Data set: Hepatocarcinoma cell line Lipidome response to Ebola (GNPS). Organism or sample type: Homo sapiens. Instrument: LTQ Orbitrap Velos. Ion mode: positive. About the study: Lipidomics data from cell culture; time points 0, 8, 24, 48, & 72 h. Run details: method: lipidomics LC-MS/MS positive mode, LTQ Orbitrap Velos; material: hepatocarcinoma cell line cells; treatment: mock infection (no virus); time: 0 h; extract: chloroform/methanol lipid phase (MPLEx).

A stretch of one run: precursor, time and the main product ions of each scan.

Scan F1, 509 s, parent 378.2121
360.4155; 10000 | 361.1998; 7915 | 113.1268; 6865 | 248.2416; 6865 | 99.0662; 6792 | 97.1330; 6509 | 141.1052; 4946 | 157.1613; 4504 | 111.0728; 4011 | 123.1490; 3137 | 343.3989; 2405 | 318.3193; 2393 | 191.0976; 2307 | 101.1181; 2256 | 359.3892; 2137 | 142.0781; 1715 | 321.2544; 1526 | 320.3466; 1476 | 290.3629; 1437 | 322.1954; 1375 | 155.1971; 1170 | 231.1216; 1165

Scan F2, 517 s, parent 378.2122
360.3990; 10000 | 361.2724; 9795 | 98.9812; 7769 | 97.1279; 5356 | 113.0547; 5005 | 248.1769; 4766 | 115.0867; 4690 | 111.0881; 4197 | 157.1321; 3699 | 101.1217; 3669 | 123.0781; 3643 | 318.1834; 2203 | 141.0806; 2129 | 343.1879; 2091 | 95.0777; 2017 | 359.3533; 1787 | 137.1628; 1530 | 155.1591; 1403 | 139.1317; 1392 | 171.1885; 1370 | 159.0633; 1332 | 142.1264; 1322

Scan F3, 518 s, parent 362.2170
345.2088; 10000 | 344.4067; 3713 | 157.0377; 2190 | 113.1023; 1886 | 97.1235; 1770 | 99.0538; 1764 | 101.0502; 1566 | 123.1429; 1133 | 327.2184; 1106 | 137.1567; 947 | 215.0276; 895 | 141.0792; 809 | 302.1617; 697 | 181.1572; 691 | 111.1222; 689 | 232.2162; 622 | 326.2560; 619 | 245.2869; 532 | 138.9850; 522 | 295.2515; 515 | 305.2994; 468 | 169.1962; 454

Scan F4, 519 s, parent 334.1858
317.1487; 10000 | 316.1137; 4441 | 101.0665; 3435 | 157.0990; 2988 | 97.0666; 2367 | 171.1518; 2312 | 113.0497; 2039 | 169.0629; 2015 | 149.1321; 1774 | 115.1200; 1659 | 109.0621; 1406 | 274.2742; 1364 | 299.2141; 1324 | 204.1895; 1093 | 125.1177; 1085 | 276.2425; 1031 | 298.1976; 1029 | 123.1002; 996 | 306.2851; 919 | 99.1005; 828 | 167.1248; 804 | 95.1166; 723

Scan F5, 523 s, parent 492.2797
474.3944; 10000 | 475.3688; 6562 | 473.4703; 4897 | 362.2390; 3020 | 457.2556; 2080 | 432.3632; 1656 | 123.1147; 1608 | 403.4209; 1289 | 456.4782; 1240 | 113.0822; 1229 | 157.1896; 1169 | 483.2968; 1038 | 111.1497; 1035 | 248.2216; 958 | 115.0741; 903 | 415.2988; 856 | 447.4289; 840 | 425.3070; 815 | 445.5078; 814 | 434.4539; 804 | 141.1320; 800 | 433.4877; 768

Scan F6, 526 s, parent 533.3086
515.4865; 10000 | 516.3779; 3267 | 524.9269; 2886 | 473.2484; 2666 | 403.3592; 1909 | 475.3325; 1516 | 445.4273; 1506 | 498.4220; 966 | 497.4611; 831 | 514.5653; 798 | 459.3338; 734 | 345.3635; 647 | 471.8967; 619 | 489.4283; 586 | 457.3886; 585 | 419.3910; 533 | 521.8296; 490 | 343.3029; 475 | 359.3351; 437 | 401.1346; 409 | 456.3666; 407 | 235.0515; 399

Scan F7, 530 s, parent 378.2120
360.3015; 10000 | 361.2133; 6499 | 115.0628; 5347 | 113.0875; 4062 | 248.2644; 3545 | 141.1617; 2581 | 318.2881; 2554 | 111.1509; 2445 | 359.4063; 2426 | 155.1260; 2183 | 137.1812; 2075 | 125.1506; 1677 | 95.1212; 1436 | 195.1944; 1366 | 334.3363; 1365 | 84.9410; 1267 | 164.1229; 1257 | 285.2689; 1215 | 327.1342; 1158 | 159.1135; 1155 | 350.4092; 909 | 289.2905; 903

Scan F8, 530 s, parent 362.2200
119.0856; 10000 | 120.0890; 5537 | 241.2724; 3202 | 240.2689; 1740 | 243.2880; 583 | 242.2880; 238 | 121.0922; 202

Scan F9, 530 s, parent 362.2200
241.2750; 10000 | 119.0817; 7413 | 240.2997; 5091 | 120.1031; 5046 | 242.2774; 2676 | 243.3088; 2272 | 345.2071; 936 | 344.3908; 706 | 99.1385; 347

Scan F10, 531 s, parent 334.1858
317.2167; 10000 | 316.2008; 6587 | 171.1516; 3330 | 299.1935; 2856 | 149.0387; 2837 | 99.1123; 2507 | 169.1739; 2491 | 113.1333; 2198 | 101.1183; 2164 | 115.1027; 1986 | 97.0411; 1836 | 123.1491; 1608 | 187.1412; 1527 | 167.1753; 1500 | 157.1243; 1283 | 111.0237; 1221 | 243.1410; 1209 | 274.1748; 1159 | 155.1645; 964 | 298.3436; 897 | 129.1687; 784 | 288.1439; 739

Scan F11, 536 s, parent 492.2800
474.3755; 10000 | 473.3888; 6131 | 475.2190; 5097 | 362.2101; 3814 | 432.2363; 2673 | 483.5470; 2087 | 122.9923; 1974 | 457.3831; 1850 | 157.0550; 1614 | 403.3208; 1510 | 113.0651; 1433 | 456.5429; 1361 | 425.2774; 1292 | 447.2724; 1194 | 434.4882; 1090 | 429.3284; 1086 | 248.1769; 1074 | 115.0692; 1026 | 391.3436; 947 | 404.4347; 874 | 141.1770; 838 | 431.3541; 761

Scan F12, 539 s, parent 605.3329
587.4291; 10000 | 475.2732; 4248 | 545.3505; 4219 | 547.3434; 2981 | 588.3420; 2338 | 586.4567; 2170 | 569.4973; 1970 | 570.4219; 1698 | 517.3582; 1545 | 503.3963; 1174 | 543.5197; 1080 | 417.3228; 1036 | 561.4020; 1005 | 559.5357; 994 | 245.1241; 975 | 289.1738; 948 | 273.1952; 923 | 546.4133; 887 | 419.2252; 881 | 531.4435; 838 | 347.2063; 814 | 529.4703; 804

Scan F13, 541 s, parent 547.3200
529.3790; 10000 | 530.3319; 4404 | 487.3013; 4050 | 417.2438; 2417 | 489.3747; 1992 | 459.2639; 1360 | 528.4622; 1313 | 488.4182; 1265 | 511.4424; 1252 | 512.3489; 1004 | 485.3172; 925 | 503.4140; 904 | 311.2804; 831 | 361.1628; 607 | 447.4127; 569 | 491.1111; 556 | 433.3543; 544 | 357.2636; 529 | 375.2338; 519 | 387.3637; 492 | 501.5174; 477 | 473.3118; 473

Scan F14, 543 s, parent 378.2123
360.2429; 10000 | 361.1598; 7739 | 115.1281; 5312 | 248.2222; 5283 | 99.0953; 4700 | 157.0627; 3713 | 97.0491; 2688 | 113.1197; 2595 | 359.2960; 2316 | 123.0569; 2290 | 101.1197; 2178 | 111.1138; 2084 | 231.1009; 1887 | 141.1263; 1797 | 343.2115; 1544 | 139.0829; 1187 | 318.2031; 1186 | 155.1462; 1180 | 289.3058; 1130 | 142.1390; 1115 | 195.0742; 1066 | 125.1237; 1061

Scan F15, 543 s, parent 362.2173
345.1571; 10000 | 344.2643; 3414 | 99.0909; 1941 | 113.0527; 1608 | 100.9717; 1546 | 123.1263; 1233 | 302.2007; 1048 | 343.3336; 999 | 157.0850; 992 | 327.2484; 965 | 120.1326; 921 | 232.1356; 803 | 304.2225; 724 | 115.1216; 672 | 271.0401; 601 | 240.2638; 575 | 141.1083; 522 | 243.2248; 469 | 95.0716; 465 | 111.1323; 453 | 181.1791; 451 | 326.2688; 440

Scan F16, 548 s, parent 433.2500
123.1168; 10000 | 123.0417; 9022 | 99.0440; 8553 | 415.3231; 7983 | 123.0805; 7839 | 98.9836; 7383 | 149.1327; 5900 | 113.0597; 5876 | 97.0653; 5690 | 151.1476; 5606 | 95.0852; 5414 | 286.2266; 4277 | 263.1442; 4064 | 186.7925; 4016 | 295.8465; 3860 | 325.2182; 3658

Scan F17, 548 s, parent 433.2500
415.3995; 10000 | 416.2998; 7500 | 373.1986; 1902 | 375.3515; 1849 | 397.4383; 1378 | 321.1841; 1355 | 377.2614; 1273 | 345.3389; 1198 | 414.4219; 1095 | 371.3037; 958 | 398.3825; 920 | 405.3590; 919 | 275.2144; 883 | 387.4559; 793 | 313.2291; 732 | 303.2998; 671 | 389.3152; 651 | 351.2718; 629 | 391.3009; 607 | 109.1129; 571 | 123.1536; 567 | 319.2808; 562

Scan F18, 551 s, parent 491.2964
474.4221; 10000 | 475.2825; 5649 | 362.2026; 5352 | 473.4777; 4473 | 432.2622; 2893 | 457.3196; 2257 | 123.1278; 2078 | 483.3621; 2046 | 113.0729; 1487 | 111.0670; 1437 | 157.0391; 1394 | 417.2691; 1136 | 115.0819; 1080 | 433.2517; 959 | 429.4310; 920 | 361.2612; 916 | 446.5332; 908 | 415.1737; 904 | 141.0560; 896 | 447.4305; 891 | 248.1058; 855 | 321.1840; 845

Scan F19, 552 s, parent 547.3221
529.4706; 10000 | 487.3489; 7334 | 530.4758; 3845 | 488.3724; 2615 | 417.1877; 2196 | 459.4627; 1602 | 528.6711; 1405 | 489.3073; 1145 | 512.4445; 973 | 511.4506; 770 | 503.5435; 767 | 485.5457; 695 | 538.6370; 630 | 311.3233; 620 | 471.3753; 526 | 403.3317; 477 | 501.3838; 433 | 473.4645; 427 | 447.3240; 412 | 343.2453; 407 | 357.2218; 404 | 427.3061; 379

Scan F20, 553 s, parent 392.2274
374.3538; 10000 | 375.1981; 10000 | 357.2710; 2964 | 113.0802; 2732 | 99.1144; 2705 | 332.2136; 2180 | 373.3781; 2098 | 157.0803; 2072 | 148.9968; 2024 | 97.0733; 1874 | 280.1643; 1810 | 356.3240; 1514 | 127.0963; 1475 | 150.1379; 1473 | 329.1014; 1351 | 341.1694; 1331 | 115.1233; 1285 | 262.2796; 1279 | 279.1976; 1221 | 123.0845; 1165 | 111.0431; 1164 | 346.3976; 1104

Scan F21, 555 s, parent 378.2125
360.2715; 10000 | 361.2398; 6133 | 115.1360; 4839 | 99.1082; 4238 | 97.0668; 4094 | 113.0723; 3467 | 141.1010; 3406 | 157.1179; 3337 | 248.1994; 3237 | 111.1048; 2396 | 359.3070; 2001 | 142.0787; 1722 | 343.2327; 1539 | 195.1051; 1515 | 318.1329; 1469 | 342.1993; 1366 | 131.1280; 1349 | 231.2209; 1009 | 332.4113; 973 | 255.2787; 899 | 155.0754; 831 | 287.2511; 806

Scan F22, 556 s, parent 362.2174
345.1849; 10000 | 344.3514; 2983 | 99.0838; 2095 | 157.2067; 1434 | 327.1911; 1289 | 115.0471; 1164 | 123.1621; 1164 | 101.1060; 1143 | 295.1907; 976 | 111.1281; 869 | 215.2153; 770 | 343.3760; 688 | 141.1409; 680 | 232.0854; 579 | 139.1031; 564 | 119.0882; 510 | 326.1015; 509 | 284.9600; 500 | 95.1276; 486 | 334.2827; 469 | 169.1166; 449 | 131.0798; 446

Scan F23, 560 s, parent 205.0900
149.1455; 10000 | 163.1850; 3889 | 177.2109; 2372 | 159.1585; 1448 | 123.1288; 912 | 109.1047; 780 | 145.1520; 525 | 164.0036; 428 | 104.1006; 410 | 119.0138; 340 | 188.0592; 208 | 116.0839; 148

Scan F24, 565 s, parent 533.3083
515.2834; 10000 | 516.2800; 3391 | 524.6828; 2864 | 473.3466; 2695 | 475.3054; 2476 | 403.2359; 2396 | 445.3610; 1959 | 498.3182; 1536 | 497.3377; 969 | 343.2548; 836 | 433.3206; 828 | 459.3229; 754 | 471.3899; 742 | 345.2195; 621 | 457.3891; 605 | 439.1511; 588 | 347.2043; 552 | 461.2593; 496 | 123.1059; 492 | 488.8600; 486 | 417.1906; 472 | 271.2018; 460

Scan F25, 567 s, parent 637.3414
353.1887; 10000 | 581.2833; 9653 | 637.3433; 9585 | 525.2209; 2515 | 165.0315; 1443 | 297.1259; 1194 | 241.0631; 704 | 229.0995; 276 | 239.0839; 209 | 525.1548; 204 | 393.0873; 177 | 469.1576; 166

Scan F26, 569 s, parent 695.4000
637.3422; 10000 | 695.3973; 6826 | 581.2802; 1406 | 353.1877; 523 | 97.0645; 236 | 123.0416; 233 | 237.1115; 185 | 525.2243; 129 | 181.0842; 127 | 195.0994; 121 | 101.0600; 112 | 295.1551; 110 | 307.1520; 107 | 338.0025; 102 | 557.0164; 100

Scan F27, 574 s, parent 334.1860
317.2490; 10000 | 316.1548; 7153 | 169.1089; 3489 | 96.9793; 3081 | 149.0312; 2915 | 101.0938; 2729 | 157.0496; 2612 | 299.1636; 2484 | 115.1016; 2123 | 171.0218; 1965 | 113.0930; 1759 | 123.1054; 1482 | 99.1300; 1444 | 167.1150; 1219 | 85.0596; 959 | 179.1501; 933 | 274.2294; 931 | 109.1093; 914 | 211.1770; 789 | 257.1584; 785 | 125.0333; 650 | 256.2113; 605

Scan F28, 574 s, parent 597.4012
219.1747; 10000 | 123.0415; 1214 | 237.1100; 901 | 181.0842; 841 | 195.0993; 626 | 137.0573; 600 | 295.1529; 554 | 253.1071; 447 | 311.1486; 446 | 209.0781; 397 | 193.0836; 395 | 223.0946; 357 | 325.1670; 338 | 353.1592; 338 | 279.1242; 328 | 293.1346; 321 | 221.1143; 312 | 251.1261; 305 | 267.1220; 261 | 381.2042; 247 | 547.7756; 239 | 351.1823; 228

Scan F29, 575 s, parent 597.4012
219.1391; 10000 | 580.3808; 2084 | 579.4751; 1693 | 467.3208; 969 | 539.4089; 616 | 537.4533; 527 | 509.3144; 424 | 353.1887; 363 | 524.3606; 346 | 578.6905; 334 | 521.2151; 323 | 536.8048; 291 | 551.3679; 271 | 295.1855; 253 | 523.4041; 253 | 483.3014; 245 | 407.2991; 239 | 253.2210; 224 | 535.3436; 224 | 323.2090; 221 | 365.1608; 220 | 203.1946; 212

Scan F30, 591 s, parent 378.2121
360.2884; 10000 | 361.1923; 5815 | 99.0430; 5151 | 113.0195; 4426 | 115.1275; 3999 | 141.1026; 3418 | 248.1583; 3357 | 101.1262; 3157 | 123.1413; 2935 | 156.9889; 2839 | 111.0963; 2450 | 343.1466; 2318 | 142.1437; 1636 | 109.1323; 1053 | 342.3111; 1022 | 195.1078; 998 | 336.3108; 968 | 318.2577; 905 | 359.3494; 809 | 153.1324; 802 | 243.1610; 802 | 124.1241; 781
